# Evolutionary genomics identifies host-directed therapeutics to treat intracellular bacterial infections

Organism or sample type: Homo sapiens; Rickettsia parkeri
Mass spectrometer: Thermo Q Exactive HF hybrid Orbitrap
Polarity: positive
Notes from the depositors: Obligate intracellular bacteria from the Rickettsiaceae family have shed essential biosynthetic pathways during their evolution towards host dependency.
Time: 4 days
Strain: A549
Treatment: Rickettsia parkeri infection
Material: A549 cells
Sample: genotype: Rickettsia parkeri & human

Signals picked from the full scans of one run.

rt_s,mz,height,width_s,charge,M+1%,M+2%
520,566.1820,4.3e5,2,-,-,-
520,258.1893,3.3e5,2,-,-,-
520,366.0405,2.4e5,5,-,-,-
520,61.0313,2.3e5,3,-,-,-
520,123.0552,2.5e6,78,-,-,-
520,255.1450,1.6e6,4,1,15,-
520,132.1019,7.3e5,42,-,-,-
520,192.1381,3.0e5,75,-,-,-
521,118.0862,2.0e6,44,-,-,-
521,162.0760,9.7e5,7,1,11,-
521,512.1716,3.3e5,2,-,-,-
521,146.9803,3.1e5,24,-,-,-
521,359.2650,2.9e5,7,-,-,-
521,276.1552,1.2e6,4,-,-,-
521,74.0964,1.2e6,13,-,-,-
521,289.1504,2.9e5,4,-,-,-
522,120.0655,4.2e5,5,-,-,-
522,457.1116,3.5e5,5,-,-,-
523,454.1301,1.5e6,3,1,19,-
523,87.0553,1.2e6,3,-,-,-
523,177.0246,2.7e5,2,-,-,-
523,214.9692,2.3e5,13,-,-,-
523,322.1872,2.6e6,6,1,16,-
523,122.0811,1.8e6,18,-,-,-
523,319.1400,1.7e6,4,1,16,-
523,155.0426,1.1e6,3,-,-,-
523,116.0342,8.6e5,3,-,-,-
523,361.1979,5.4e5,6,-,-,-
523,294.1811,4.5e5,3,-,-,-
523,359.2399,4.2e5,3,-,-,-
523,157.0608,3.6e5,10,-,-,-
523,171.0052,3.2e5,9,-,-,-
523,590.3144,2.6e5,4,-,-,-
523,214.0737,2.5e5,5,-,-,-
523,290.1343,2.4e5,2,-,-,-
524,87.0632,1.7e6,1,-,-,-
524,260.1967,1.5e6,4,1,16,-
524,151.0701,2.7e5,3,-,-,-
524,302.2184,2.1e6,4,-,-,-
524,472.1489,7.1e5,4,1,22,-
524,214.1015,6.3e5,6,-,-,-
524,77.0390,4.5e5,6,-,-,-
524,304.1501,3.7e5,7,-,-,-
525,592.2073,2.5e5,2,-,-,-
525,469.1300,1.8e6,4,1,20,-
525,362.9850,3.0e5,7,-,-,-
525,628.3293,2.7e5,12,-,-,-
525,107.0863,2.4e5,3,-,-,-
526,361.1828,1.5e6,4,1,16,-
526,85.0477,1.0e6,4,-,-,-
526,170.0424,1.0e6,3,-,-,-
526,132.0624,8.6e5,3,-,-,-
526,192.9872,7.6e5,6,-,-,-
526,131.0338,6.1e5,3,-,-,-
526,171.0764,6.0e5,3,-,-,-
526,295.1134,5.8e5,3,-,-,-
526,85.0284,4.3e5,2,-,-,-
526,200.1028,3.9e5,4,-,-,-
526,303.2220,3.5e5,4,-,-,-
526,298.1321,3.0e5,3,-,-,-
526,173.0613,2.8e5,3,-,-,-
526,104.0674,2.6e5,2,-,-,-
526,148.5688,2.5e5,2,-,-,-
526,147.5546,2.4e5,4,-,-,-
526,149.0575,1.1e6,3,-,-,-
526,286.1396,3.2e5,7,-,-,-
526,146.1651,2.8e5,8,-,-,-
526,80.0495,2.6e5,6,-,-,-
527,184.0733,2.5e6,6,1,8,-
527,621.3357,1.4e6,7,2,68,-
527,374.2027,2.7e5,3,-,-,-
527,192.0242,2.7e5,6,-,-,-
527,362.0220,2.5e5,4,-,-,-
527,199.1806,2.4e5,28,-,-,-
527,138.0913,2.3e5,13,-,-,-
528,77.0390,4.4e5,2,-,-,-
528,269.1606,2.5e6,5,1,15,-
528,221.1132,1.9e6,4,1,13,-
529,93.0738,2.1e6,6,-,-,-
529,116.0706,1.9e6,8,-,-,-
529,74.0964,1.3e6,12,-,-,-
529,114.0550,7.5e5,4,-,-,-
529,102.1277,7.0e5,70,-,-,-
529,115.0866,6.9e5,5,-,-,-
529,135.1015,6.8e5,58,-,-,-
529,182.1403,6.5e5,4,-,-,-
529,289.1503,3.8e5,4,-,-,-
529,158.0925,3.1e5,4,-,-,-
529,314.1465,2.4e5,16,-,-,-
529,251.1851,2.3e5,10,-,-,-
529,166.1204,9.1e5,5,-,-,-
529,112.1121,5.9e5,23,-,-,-
529,201.0871,5.6e5,7,-,-,-
529,70.0652,5.2e5,5,-,-,-
529,373.1805,4.9e5,2,-,-,-
529,187.4526,3.2e5,3,-,-,-
529,214.0592,2.9e5,3,-,-,-
529,188.9027,2.9e5,2,-,-,-
529,220.0666,2.6e5,2,-,-,-
529,305.1564,2.4e5,10,-,-,-
529,728.4405,2.4e5,2,-,-,-
529,130.0975,2.4e5,4,-,-,-
529,177.0999,1.2e6,4,-,-,-
529,182.9851,7.1e5,21,-,-,-
529,133.0971,4.7e5,5,-,-,-
530,117.1022,8.2e5,4,-,-,-
530,72.0809,5.1e5,8,-,-,-
530,125.0709,2.4e5,10,-,-,-
530,364.7240,2.3e5,5,-,-,-
530,294.1811,1.1e6,3,-,-,-
530,328.1501,9.1e5,5,-,-,-
530,798.9402,6.5e5,5,2,104,-
530,790.4262,4.4e5,3,2,67,-
530,195.1571,4.2e5,18,-,-,-
530,210.1576,3.8e5,4,-,-,-
530,160.0735,3.2e5,5,-,-,-
531,222.0971,1.3e6,3,-,-,-
531,380.1659,4.8e5,3,-,-,-
531,224.2007,2.8e5,49,-,-,-
531,141.9586,2.8e5,19,-,-,-
531,474.7886,2.7e5,8,-,-,-
531,428.0364,2.3e5,5,-,-,-
531,77.0390,4.0e5,5,-,-,-
531,214.1087,2.9e5,3,-,-,-
531,214.0311,2.7e5,10,-,-,-
532,619.3179,7.9e5,4,-,-,-
532,204.0979,7.0e5,4,-,-,-
532,64.0159,6.1e5,14,-,-,-
532,302.1344,6.0e5,5,1,21,-
532,133.0801,4.8e5,24,-,-,-
532,151.1015,2.3e5,4,-,-,-
532,238.0450,1.5e6,5,-,-,-
532,472.6088,1.1e6,3,3,65,-
532,322.1064,6.3e5,3,-,-,-
532,474.2871,5.9e5,6,-,-,-
532,431.1188,4.2e5,3,-,-,-
532,539.3079,3.9e5,3,3,99,-
532,374.1555,3.8e5,3,-,-,-
532,373.2556,3.2e5,3,-,-,-
532,354.2133,2.3e5,3,-,-,-
533,365.1053,1.2e6,8,1,13,-
533,198.0524,4.6e5,4,-,-,-
533,525.1688,3.7e5,3,-,-,-
533,282.1181,3.7e5,4,-,-,-
533,787.4764,3.5e5,4,2,100,-
533,329.2055,3.3e5,4,-,-,-
533,260.1240,2.8e5,4,-,-,-
533,301.1504,2.6e5,6,-,-,-
533,345.1767,2.5e5,6,-,-,-
533,182.1024,2.3e5,6,-,-,-
533,332.0950,1.6e6,4,1,15,-
533,106.0863,1.4e6,29,-,-,-
533,564.3175,1.3e6,3,2,53,-
533,274.0920,5.8e5,4,1,18,-
533,711.3541,4.1e5,4,1,36,-
533,493.2783,3.9e5,4,2,60,-
534,345.2243,7.2e5,3,1,16,-
534,702.3778,3.4e5,3,1,43,-
534,114.0662,1.8e6,12,-,-,-
534,260.1967,1.4e6,3,1,15,-
534,292.1025,7.3e5,4,1,12,-
534,311.1165,4.7e5,4,-,-,-
534,241.0794,3.5e5,3,-,-,-
534,332.6924,2.6e5,7,2,45,-
534,280.1024,2.5e5,4,-,-,-
535,88.0757,6.6e5,34,-,-,-
535,252.6391,2.3e5,3,-,-,-
535,100.0758,2.0e6,2,-,-,-
535,95.0491,7.3e5,48,-,-,-
535,423.7283,4.2e5,4,2,44,-
536,402.0939,1.0e6,3,1,14,-
536,216.0945,5.7e5,14,-,-,-
536,77.0390,4.8e5,4,-,-,-
536,158.1288,4.2e5,4,-,-,-
536,214.1052,2.8e5,9,-,-,-
536,204.1475,2.0e6,4,1,4,-
536,214.1012,7.4e5,7,-,-,-
536,343.1234,3.2e5,7,-,-,-
536,214.0341,2.3e5,3,-,-,-
537,360.1499,7.2e5,8,-,-,-
537,225.1323,2.5e5,3,-,-,-
537,833.4585,5.8e5,3,3,127,-
538,312.1164,3.5e5,2,-,-,-
538,577.3507,4.1e5,3,2,86,-
538,405.1436,3.7e5,2,-,-,-
538,142.9480,3.4e5,9,-,-,-
538,655.8380,2.3e5,4,2,101,-
539,159.0303,3.1e5,11,-,-,-
539,214.0702,2.6e5,8,-,-,-
539,214.1481,2.4e5,12,-,-,-
539,133.0608,1.1e6,3,-,-,-
539,74.0964,1.1e6,2,-,-,-
539,61.0398,9.0e5,87,-,-,-
539,214.0773,6.9e5,18,-,-,-
539,195.0030,6.0e5,3,-,-,-
539,74.0600,5.2e5,17,-,-,-
539,367.1209,4.6e5,4,1,16,-
539,362.1655,2.8e5,5,-,-,-
539,173.0209,2.7e6,5,1,3,-
539,251.1235,4.5e5,3,-,-,-
